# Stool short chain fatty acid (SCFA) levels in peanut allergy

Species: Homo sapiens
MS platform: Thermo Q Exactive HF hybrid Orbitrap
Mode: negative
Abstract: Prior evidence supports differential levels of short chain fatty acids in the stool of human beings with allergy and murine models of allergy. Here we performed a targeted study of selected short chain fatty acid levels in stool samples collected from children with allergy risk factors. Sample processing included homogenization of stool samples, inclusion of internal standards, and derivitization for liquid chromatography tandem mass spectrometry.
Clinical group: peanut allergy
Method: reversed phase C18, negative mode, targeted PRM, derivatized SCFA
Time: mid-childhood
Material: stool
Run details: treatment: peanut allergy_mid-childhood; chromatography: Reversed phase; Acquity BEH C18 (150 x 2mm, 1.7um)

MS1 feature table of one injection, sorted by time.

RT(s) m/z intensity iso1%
551 185.027 5.8e3 -
551 236.759 1.0e4 -
551 173.081 6.1e3 -
552 339.110 9.4e3 -
552 317.044 6.9e3 -
552 235.020 1.7e4 -
552 431.017 1.5e4 -
552 445.033 1.2e4 -
552 385.031 1.1e4 -
552 361.014 8.5e3 -
552 216.013 8.1e3 -
553 351.029 2.0e4 -
553 202.994 1.6e4 -
553 299.920 1.5e4 -
553 223.902 1.5e4 -
553 264.935 1.3e4 -
553 345.039 8.3e3 -
553 331.023 2.0e4 -
553 181.976 1.5e4 -
553 324.993 1.4e4 -
553 228.903 1.3e4 -
553 233.005 2.1e4 -
553 164.928 1.4e4 -
554 237.000 2.1e4 -
554 187.888 2.4e4 -
554 224.999 2.2e4 -
554 180.989 2.2e4 -
555 389.078 2.6e4 -
555 199.899 2.5e4 -
555 176.817 2.4e4 -
555 423.167 2.3e4 -
555 229.166 2.2e4 -
555 219.045 1.5e4 -
555 367.004 2.6e4 -
555 260.997 2.3e4 -
555 200.998 2.1e4 -
555 351.045 1.9e4 -
555 427.042 1.6e4 -
555 183.005 1.5e4 -
555 321.177 2.2e4 -
555 391.161 2.0e4 -
555 415.022 1.9e4 -
556 235.990 2.2e4 -
556 201.906 2.2e4 -
556 317.007 1.9e4 -
556 184.918 1.5e4 -
556 237.016 1.9e4 -
556 196.922 1.6e4 -
556 235.020 1.5e4 -
556 174.998 1.5e4 -
556 187.097 1.4e4 -
557 267.849 2.1e4 -
557 243.006 2.0e4 -
557 385.091 2.0e4 -
557 389.006 1.9e4 -
557 439.889 1.4e4 -
557 279.955 1.1e4 -
557 447.128 2.6e4 -
557 241.892 1.8e4 -
557 168.030 1.6e4 -
557 202.994 1.5e4 -
557 170.987 1.5e4 -
557 160.841 9.7e3 -
557 282.954 9.1e3 -
557 220.913 1.6e4 -
557 299.920 1.5e4 -
557 236.759 1.2e4 -
557 267.010 1.1e4 -
557 197.076 1.1e4 -
557 311.834 9.5e3 -
557 174.915 8.9e3 -
557 307.891 8.3e3 -
557 235.862 1.8e4 -
557 190.993 1.4e4 -
557 162.019 1.3e4 -
557 363.009 1.2e4 -
557 367.040 1.1e4 -
557 453.287 9.0e3 -
557 375.879 8.3e3 -
558 230.766 2.7e4 -
558 234.762 2.5e4 -
558 160.935 2.2e4 -
558 265.911 1.8e4 -
558 187.888 1.4e4 -
558 395.036 1.0e4 -
558 216.937 9.6e3 -
558 295.022 9.1e3 -
558 330.900 8.8e3 -
558 223.098 2.5e4 -
558 237.101 2.0e4 -
558 471.243 1.3e4 -
558 224.921 1.0e4 -
558 393.020 9.2e3 -
558 318.983 7.6e3 -
558 230.909 7.5e3 -
558 184.896 6.7e3 -
558 170.833 1.7e4 -
558 273.919 1.2e4 -
558 213.104 1.1e4 -
558 327.975 9.3e3 -
